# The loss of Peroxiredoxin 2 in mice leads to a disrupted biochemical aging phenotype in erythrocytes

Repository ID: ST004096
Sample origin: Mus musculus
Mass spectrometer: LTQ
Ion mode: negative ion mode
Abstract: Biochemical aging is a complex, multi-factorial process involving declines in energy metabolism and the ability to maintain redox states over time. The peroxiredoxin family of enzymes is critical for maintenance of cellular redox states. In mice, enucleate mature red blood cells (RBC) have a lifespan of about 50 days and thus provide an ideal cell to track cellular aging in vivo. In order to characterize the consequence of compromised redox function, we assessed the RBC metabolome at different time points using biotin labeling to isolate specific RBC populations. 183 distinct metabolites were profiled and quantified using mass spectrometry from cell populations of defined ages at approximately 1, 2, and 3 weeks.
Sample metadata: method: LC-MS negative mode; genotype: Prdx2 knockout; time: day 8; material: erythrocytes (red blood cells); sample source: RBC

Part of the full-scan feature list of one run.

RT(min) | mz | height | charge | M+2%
0.64 | 554.2 | 1.3e3 | 1 | -
0.64 | 379.8 | 1.1e4 | - | -
0.64 | 100.1 | 9.2e3 | - | -
0.64 | 388.9 | 8.8e3 | - | -
0.64 | 383.9 | 6.3e3 | - | -
0.64 | 258.0 | 4.3e3 | - | -
0.64 | 234.1 | 3.1e3 | - | -
0.64 | 388.1 | 2.9e3 | - | -
0.64 | 299.0 | 2.2e3 | - | -
0.64 | 378.5 | 1.9e3 | - | -
0.64 | 220.3 | 1.8e3 | - | -
0.64 | 236.1 | 1.5e3 | - | -
0.65 | 382.8 | 1.1e4 | - | -
0.65 | 331.0 | 8.4e3 | - | -
0.65 | 248.3 | 5.4e3 | - | -
0.65 | 394.9 | 1.7e3 | - | -
0.65 | 834.2 | 1.5e3 | - | -
0.65 | 943.1 | 1.4e3 | - | -
0.66 | 148.0 | 1.3e4 | - | -
0.66 | 355.3 | 9.7e3 | - | -
0.66 | 301.0 | 9.2e3 | - | -
0.66 | 301.9 | 8.7e3 | - | -
0.66 | 596.1 | 3.0e3 | - | -
0.66 | 567.1 | 2.4e3 | - | -
0.66 | 333.1 | 2.4e3 | - | -
0.66 | 200.0 | 1.2e4 | - | -
0.66 | 140.2 | 1.2e4 | - | -
0.66 | 341.7 | 8.7e3 | - | -
0.66 | 181.1 | 7.0e3 | - | -
0.66 | 345.1 | 3.4e3 | - | -
0.68 | 308.7 | 1.4e4 | - | -
0.68 | 225.1 | 1.3e4 | - | -
0.68 | 834.5 | 1.2e4 | - | -
0.68 | 226.7 | 9.5e3 | - | -
0.68 | 570.9 | 1.4e4 | - | -
0.68 | 509.0 | 1.4e4 | - | -
0.68 | 441.8 | 1.4e4 | - | -
0.68 | 486.7 | 1.4e4 | - | -
0.68 | 620.4 | 1.3e4 | - | -
0.68 | 330.1 | 1.3e4 | - | -
0.68 | 530.5 | 1.3e4 | - | -
0.68 | 262.9 | 1.3e4 | - | -
0.68 | 342.8 | 1.3e4 | - | -
0.68 | 380.9 | 1.2e4 | - | -
0.68 | 579.5 | 1.2e4 | - | -
0.68 | 234.9 | 1.2e4 | - | -
0.68 | 320.7 | 1.2e4 | - | -
0.68 | 423.9 | 1.2e4 | - | -
0.68 | 398.7 | 1.2e4 | - | -
0.68 | 108.1 | 1.2e4 | - | -
0.68 | 542.6 | 1.2e4 | - | -
0.68 | 748.0 | 1.2e4 | - | -
0.68 | 735.0 | 1.1e4 | - | -
0.68 | 362.0 | 1.1e4 | - | -
0.68 | 790.0 | 1.0e4 | - | -
0.68 | 430.6 | 1.0e4 | - | -
0.68 | 724.7 | 9.8e3 | - | -
0.68 | 131.2 | 9.7e3 | - | -
0.68 | 698.5 | 9.5e3 | - | -
0.68 | 278.5 | 8.0e3 | - | -
0.69 | 705.4 | 1.4e4 | - | -
0.69 | 540.7 | 1.4e4 | - | -
0.69 | 518.6 | 1.4e4 | - | -
0.69 | 609.7 | 1.4e4 | - | -
0.69 | 521.7 | 1.4e4 | - | -
0.69 | 739.8 | 1.3e4 | 1 | -
0.69 | 828.4 | 1.3e4 | - | -
0.69 | 583.4 | 1.3e4 | - | -
0.69 | 720.9 | 1.3e4 | - | -
0.69 | 787.6 | 1.3e4 | - | -
0.69 | 544.8 | 1.2e4 | - | -
0.69 | 855.2 | 1.2e4 | - | -
0.69 | 631.4 | 1.1e4 | - | -
0.69 | 799.5 | 1.0e4 | - | -
0.69 | 812.8 | 9.9e3 | - | -
0.69 | 946.4 | 9.8e3 | - | -
0.69 | 891.5 | 9.6e3 | - | -
0.69 | 864.1 | 9.4e3 | - | -
0.69 | 415.9 | 9.2e3 | - | -
0.69 | 214.1 | 9.1e3 | - | -
0.69 | 103.1 | 8.4e3 | - | -
0.70 | 639.1 | 1.4e4 | - | -
0.70 | 668.3 | 1.4e4 | - | -
0.70 | 763.2 | 1.4e4 | - | -
0.70 | 729.3 | 1.3e4 | - | -
0.70 | 622.6 | 1.3e4 | - | -
0.70 | 746.6 | 1.3e4 | - | -
0.70 | 859.8 | 1.3e4 | - | -
0.70 | 744.1 | 1.3e4 | - | -
0.70 | 159.1 | 1.3e4 | - | -
0.70 | 406.7 | 1.2e4 | - | -
0.70 | 484.9 | 1.1e4 | - | -
0.70 | 843.0 | 1.0e4 | - | -
0.70 | 780.7 | 1.0e4 | - | -
0.70 | 926.8 | 9.9e3 | - | -
0.70 | 621.6 | 9.8e3 | - | -
0.70 | 526.8 | 9.7e3 | - | -
0.70 | 130.1 | 9.7e3 | - | -
0.70 | 917.3 | 9.6e3 | - | -
0.70 | 821.8 | 8.8e3 | - | -
0.70 | 727.1 | 8.6e3 | - | -
0.70 | 242.8 | 7.5e3 | - | -
0.70 | 325.9 | 6.2e3 | - | -
0.70 | 331.9 | 1.4e4 | - | -
0.70 | 723.5 | 1.4e4 | - | -
0.70 | 617.9 | 1.4e4 | - | -
0.70 | 576.5 | 1.4e4 | - | -
0.70 | 323.9 | 1.4e4 | - | -
0.70 | 558.7 | 1.3e4 | - | -
0.70 | 809.4 | 1.3e4 | - | -
0.70 | 845.7 | 1.3e4 | 1 | -
0.70 | 816.2 | 1.3e4 | - | -
0.70 | 780.0 | 1.2e4 | - | -
0.70 | 625.4 | 1.2e4 | - | -
0.70 | 501.8 | 1.2e4 | - | -
0.70 | 669.3 | 1.2e4 | - | -
0.70 | 830.7 | 1.2e4 | - | -
0.70 | 827.0 | 1.2e4 | - | -
0.70 | 727.9 | 1.2e4 | - | -
0.70 | 884.3 | 1.2e4 | - | -
0.70 | 330.7 | 1.0e4 | - | -
0.70 | 397.3 | 9.9e3 | - | -
0.70 | 872.4 | 9.6e3 | - | -
0.70 | 139.1 | 8.6e3 | - | -
0.70 | 809.9 | 8.4e3 | - | -
0.70 | 259.0 | 7.8e3 | - | -
0.70 | 965.2 | 6.9e3 | - | -
0.71 | 560.3 | 1.4e4 | - | -
0.71 | 282.3 | 1.4e4 | - | -
0.71 | 455.7 | 1.4e4 | - | -
0.71 | 768.1 | 1.3e4 | 1 | -
0.71 | 801.0 | 1.3e4 | 1 | -
0.71 | 718.8 | 1.3e4 | - | -
0.71 | 864.8 | 1.2e4 | - | -
0.71 | 367.8 | 1.2e4 | - | -
0.71 | 749.2 | 1.2e4 | - | -
0.71 | 168.1 | 1.2e4 | - | -
0.71 | 897.1 | 1.2e4 | - | -
0.71 | 545.9 | 1.1e4 | - | -
0.71 | 793.3 | 1.1e4 | - | -
0.71 | 806.5 | 1.1e4 | - | -
0.71 | 782.8 | 1.0e4 | - | -
0.71 | 689.5 | 1.0e4 | - | -
0.71 | 606.3 | 9.9e3 | - | -
0.71 | 789.4 | 9.7e3 | - | -
0.71 | 175.1 | 9.6e3 | - | -
0.71 | 174.1 | 9.3e3 | - | -
0.71 | 117.2 | 8.3e3 | - | -
0.71 | 888.0 | 8.2e3 | - | -
0.71 | 274.0 | 7.5e3 | - | -
0.72 | 731.5 | 1.4e4 | - | -
0.72 | 603.1 | 1.4e4 | - | -
0.72 | 568.9 | 1.4e4 | - | -
0.72 | 619.2 | 1.4e4 | - | -
0.72 | 715.0 | 1.3e4 | - | -
0.72 | 738.6 | 1.3e4 | - | -
0.72 | 560.8 | 1.3e4 | - | -
0.72 | 226.0 | 1.2e4 | - | -
0.72 | 861.3 | 1.2e4 | 1 | -
0.72 | 831.3 | 1.2e4 | 1 | -
0.72 | 417.2 | 1.1e4 | - | -
0.72 | 116.2 | 7.8e3 | - | -
0.72 | 919.8 | 7.4e3 | - | -
0.73 | 742.5 | 1.4e4 | - | -
0.73 | 511.7 | 1.3e4 | - | -
0.73 | 659.3 | 1.3e4 | - | -
0.73 | 509.7 | 1.2e4 | - | -
0.73 | 565.1 | 1.2e4 | - | -
0.73 | 397.7 | 1.1e4 | - | -
0.73 | 624.5 | 1.1e4 | - | -
0.73 | 649.9 | 1.1e4 | - | -
0.73 | 531.0 | 1.1e4 | - | -
0.73 | 783.7 | 1.1e4 | - | -
0.73 | 848.9 | 8.7e3 | - | -
0.73 | 597.2 | 1.4e4 | - | -
0.73 | 621.2 | 1.3e4 | - | -
0.73 | 675.3 | 1.3e4 | - | -
0.73 | 650.9 | 1.2e4 | - | -
0.74 | 329.8 | 1.4e4 | - | -
0.74 | 449.9 | 1.0e4 | - | -
0.74 | 350.1 | 8.9e3 | - | -
0.74 | 436.8 | 4.9e3 | - | -
0.75 | 382.2 | 9.0e3 | - | -
0.75 | 366.1 | 8.2e3 | - | -
0.75 | 256.5 | 8.2e3 | - | -
0.75 | 321.2 | 5.5e3 | - | -
0.75 | 473.9 | 2.5e3 | - | -
0.76 | 249.1 | 9.1e3 | - | -
0.76 | 377.1 | 8.0e3 | - | -
0.76 | 257.2 | 5.2e3 | - | -
0.76 | 353.1 | 4.1e3 | - | -
0.76 | 217.0 | 3.5e3 | - | -
0.76 | 343.0 | 2.8e3 | - | -
0.76 | 660.9 | 1.9e3 | - | -
0.76 | 237.1 | 1.8e3 | - | -
0.76 | 341.9 | 1.8e3 | - | -
0.76 | 683.8 | 1.7e3 | - | -
0.77 | 401.1 | 4.4e3 | - | -
0.77 | 220.1 | 4.1e3 | - | -
0.77 | 120.3 | 3.9e3 | - | -
0.77 | 480.5 | 1.6e3 | - | -
0.77 | 204.1 | 1.4e3 | - | -
0.78 | 114.2 | 5.3e3 | - | -
0.78 | 195.1 | 3.1e3 | - | -
0.78 | 202.2 | 2.5e3 | - | -
0.78 | 142.2 | 2.1e3 | - | -
0.78 | 402.0 | 2.0e3 | - | -
0.78 | 176.0 | 2.0e3 | - | -
0.78 | 192.1 | 1.8e3 | - | -
0.78 | 100.2 | 3.1e3 | - | -
0.79 | 140.2 | 3.6e3 | - | -
0.79 | 206.3 | 1.9e3 | - | -
0.80 | 502.5 | 1.4e3 | - | -
0.81 | 207.0 | 3.4e3 | - | -
0.81 | 501.3 | 2.6e3 | - | -
0.81 | 273.9 | 2.8e3 | - | -
0.81 | 311.3 | 1.6e3 | - | -
0.81 | 351.2 | 1.4e3 | - | -
0.82 | 150.3 | 1.4e4 | - | -
0.82 | 312.1 | 2.7e3 | - | -
0.82 | 333.0 | 1.7e3 | - | -
0.83 | 175.0 | 9.3e3 | - | -
0.83 | 156.5 | 3.9e3 | - | -
0.83 | 260.1 | 1.9e3 | - | -
0.85 | 216.2 | 1.3e3 | - | -
0.86 | 360.1 | 2.6e3 | - | -
0.88 | 558.1 | 3.9e3 | 1 | -
0.88 | 643.2 | 3.2e3 | 1 | 27
0.89 | 310.3 | 1.6e3 | - | -
0.90 | 120.3 | 4.0e3 | - | -
0.91 | 344.5 | 1.4e3 | - | -
0.92 | 543.4 | 1.6e3 | - | -
0.92 | 268.4 | 1.3e3 | - | -
0.93 | 328.4 | 1.9e3 | - | -
0.93 | 536.2 | 1.6e3 | 1 | -
0.93 | 285.7 | 1.5e3 | - | -
0.94 | 116.2 | 5.6e3 | - | -
0.94 | 267.4 | 1.3e3 | - | -
0.94 | 202.1 | 2.0e3 | - | -
0.95 | 224.1 | 4.0e3 | - | -
0.95 | 543.9 | 2.2e3 | - | -
0.95 | 247.9 | 1.8e3 | - | -
0.97 | 263.4 | 3.0e3 | - | -
0.97 | 286.2 | 1.6e3 | - | -
0.97 | 487.0 | 1.5e3 | 1 | -
1.02 | 244.9 | 7.2e3 | - | -
1.02 | 320.2 | 2.8e3 | 1 | 21
1.03 | 144.3 | 4.0e3 | - | -
1.03 | 156.2 | 2.0e3 | - | -
1.04 | 200.2 | 3.1e3 | - | -
1.04 | 160.3 | 2.3e3 | - | -
1.04 | 193.1 | 1.5e3 | - | -
1.05 | 224.1 | 3.3e3 | - | -
1.05 | 328.9 | 1.5e3 | - | -
1.06 | 434.1 | 2.1e3 | - | -
1.06 | 328.4 | 1.5e3 | - | -
1.09 | 216.1 | 1.5e3 | - | -
1.10 | 212.4 | 8.4e3 | - | -
1.10 | 338.2 | 3.5e3 | 1 | -
1.10 | 302.3 | 2.9e3 | - | -
1.10 | 662.9 | 2.4e3 | - | -
1.11 | 341.1 | 3.5e3 | - | -
1.11 | 251.0 | 2.3e3 | - | -
1.11 | 302.0 | 1.7e3 | - | -
1.12 | 167.1 | 8.1e3 | - | -
1.12 | 325.1 | 3.6e3 | 1 | -
1.12 | 631.0 | 3.0e3 | 1 | -
1.12 | 337.1 | 1.9e3 | - | -
1.12 | 330.3 | 1.9e3 | - | -
1.13 | 148.2 | 7.1e3 | - | -
1.13 | 196.3 | 5.7e3 | - | -
1.13 | 422.9 | 1.7e3 | 1 | -
1.13 | 351.2 | 1.4e3 | - | -
1.13 | 198.0 | 3.0e3 | - | -
1.13 | 235.0 | 2.5e3 | - | -
1.14 | 261.3 | 1.6e3 | - | -
1.15 | 247.0 | 2.0e3 | - | -
1.16 | 380.4 | 1.4e3 | - | -
1.16 | 382.1 | 1.4e3 | 1 | -
1.16 | 363.3 | 1.4e3 | - | -
1.17 | 160.3 | 2.5e3 | - | -
1.17 | 381.0 | 1.9e3 | - | -
1.20 | 378.1 | 1.4e3 | - | -
1.20 | 222.2 | 1.5e3 | - | -
1.21 | 362.1 | 1.5e3 | - | -
1.21 | 244.2 | 1.4e3 | - | -
1.25 | 528.1 | 1.6e3 | 1 | -
1.25 | 328.5 | 1.3e3 | - | -
1.26 | 293.2 | 2.6e3 | 1 | -
1.26 | 447.2 | 1.3e3 | - | -
1.26 | 144.3 | 4.0e3 | - | -
1.26 | 566.1 | 2.7e3 | 1 | -
1.26 | 236.2 | 1.7e3 | - | -
1.27 | 326.2 | 6.6e3 | - | -
1.27 | 359.1 | 2.1e3 | - | -
1.27 | 375.0 | 1.4e3 | - | -
1.28 | 181.1 | 3.6e3 | - | -
1.28 | 252.0 | 1.8e3 | - | -
1.28 | 355.1 | 1.8e3 | 1 | 27
1.28 | 268.0 | 1.4e3 | - | -
1.29 | 264.2 | 1.7e3 | - | -
1.29 | 442.7 | 1.4e3 | - | -
1.29 | 263.2 | 1.3e3 | - | -
1.30 | 328.9 | 2.0e3 | - | -
1.30 | 696.3 | 2.0e3 | - | -
1.30 | 396.9 | 1.5e3 | - | -
1.30 | 246.1 | 1.4e3 | - | -
1.32 | 540.2 | 5.0e3 | 1 | -
1.32 | 697.8 | 2.7e3 | - | -
1.32 | 683.8 | 2.2e3 | - | -
1.32 | 699.9 | 2.1e3 | - | -
1.32 | 694.2 | 1.5e3 | - | -
1.32 | 346.5 | 1.3e3 | - | -
1.32 | 692.1 | 4.0e3 | - | -
1.32 | 745.3 | 1.7e3 | - | -
1.32 | 682.2 | 1.5e3 | - | -
1.34 | 274.2 | 8.9e3 | 1 | 9
1.34 | 224.1 | 6.9e3 | - | -
1.34 | 282.4 | 1.7e3 | - | -
1.35 | 316.6 | 2.3e3 | - | -
1.36 | 328.4 | 2.1e3 | - | -
1.36 | 245.0 | 3.0e3 | - | -
1.36 | 664.1 | 2.6e3 | 1 | -
1.36 | 309.2 | 1.5e3 | - | -
1.37 | 407.1 | 4.4e3 | 1 | 14
1.37 | 282.6 | 2.4e3 | - | -
1.37 | 375.2 | 2.0e3 | - | -
1.39 | 240.4 | 4.3e3 | - | -
1.39 | 397.9 | 2.4e3 | 1 | 23
1.39 | 670.0 | 1.8e3 | 1 | -
1.40 | 266.5 | 1.5e3 | - | -
1.41 | 266.9 | 8.0e3 | 1 | -
1.41 | 420.1 | 2.9e3 | - | -
1.41 | 459.0 | 2.9e3 | - | -
1.41 | 233.1 | 2.7e3 | - | -
1.41 | 376.2 | 1.9e3 | - | -
1.41 | 327.2 | 1.5e3 | - | -
1.42 | 402.3 | 4.5e3 | 1 | -
1.42 | 289.2 | 2.3e3 | - | -
1.42 | 372.8 | 2.0e3 | - | -
1.42 | 282.3 | 1.9e3 | - | -
1.42 | 130.2 | 7.5e3 | - | -
1.42 | 194.1 | 7.3e3 | - | -
1.42 | 217.0 | 3.2e3 | - | -
1.42 | 261.0 | 2.5e3 | - | -
1.42 | 267.2 | 2.5e3 | - | -
1.42 | 258.2 | 1.4e3 | - | -
1.42 | 305.3 | 1.3e3 | - | -
1.43 | 270.2 | 1.8e3 | - | -
1.43 | 286.3 | 1.5e3 | - | -
1.44 | 377.0 | 1.2e4 | 1 | 6
1.44 | 207.1 | 3.3e3 | - | -
1.44 | 308.1 | 1.9e3 | - | -
1.44 | 285.2 | 1.9e3 | - | -
1.44 | 586.1 | 1.3e3 | - | -
1.45 | 223.1 | 3.3e3 | - | -
1.45 | 315.1 | 1.4e3 | - | -
1.46 | 272.8 | 1.3e3 | - | -
1.48 | 156.4 | 2.6e3 | - | -
1.48 | 262.9 | 1.6e3 | - | -
1.48 | 329.0 | 1.3e3 | - | -
1.49 | 378.2 | 1.8e3 | - | -
1.49 | 350.8 | 1.4e3 | - | -
1.50 | 280.5 | 1.5e3 | - | -
1.51 | 267.0 | 6.4e3 | 1 | -
1.51 | 302.2 | 2.3e3 | - | -
1.51 | 328.7 | 1.4e3 | - | -
1.53 | 363.1 | 5.6e3 | - | -
1.53 | 240.2 | 2.2e3 | - | -
1.53 | 299.0 | 1.5e3 | - | -
1.54 | 237.1 | 3.5e3 | - | -
1.54 | 259.1 | 4.6e3 | 1 | -
1.54 | 355.1 | 2.1e3 | - | -
1.55 | 293.1 | 2.7e3 | - | -
1.56 | 353.2 | 2.1e3 | - | -
1.57 | 239.1 | 2.3e3 | - | -
1.59 | 291.0 | 1.5e3 | - | -
1.60 | 274.9 | 1.4e3 | - | -
1.60 | 236.2 | 3.4e3 | - | -
1.60 | 406.9 | 1.4e3 | - | -
1.60 | 128.3 | 1.4e3 | - | -
1.60 | 110.2 | 1.4e3 | - | -
1.61 | 316.6 | 2.7e3 | - | -
1.61 | 420.2 | 1.7e3 | - | -
1.61 | 373.0 | 1.5e3 | - | -
1.62 | 286.4 | 1.4e3 | - | -
1.62 | 852.4 | 1.4e3 | - | -
1.62 | 250.3 | 1.3e3 | - | -
1.63 | 266.5 | 1.7e3 | - | -
1.64 | 183.0 | 1.1e4 | - | -
1.65 | 311.3 | 1.3e3 | - | -
1.66 | 190.2 | 3.0e3 | - | -
1.66 | 176.1 | 2.1e3 | - | -
1.66 | 258.5 | 1.4e3 | - | -
1.67 | 144.3 | 4.3e3 | - | -
1.67 | 398.3 | 2.9e3 | - | -
1.67 | 399.3 | 1.6e3 | - | -
1.68 | 142.2 | 1.7e3 | - | -
1.69 | 191.0 | 2.8e3 | - | -
1.69 | 328.4 | 2.0e3 | - | -
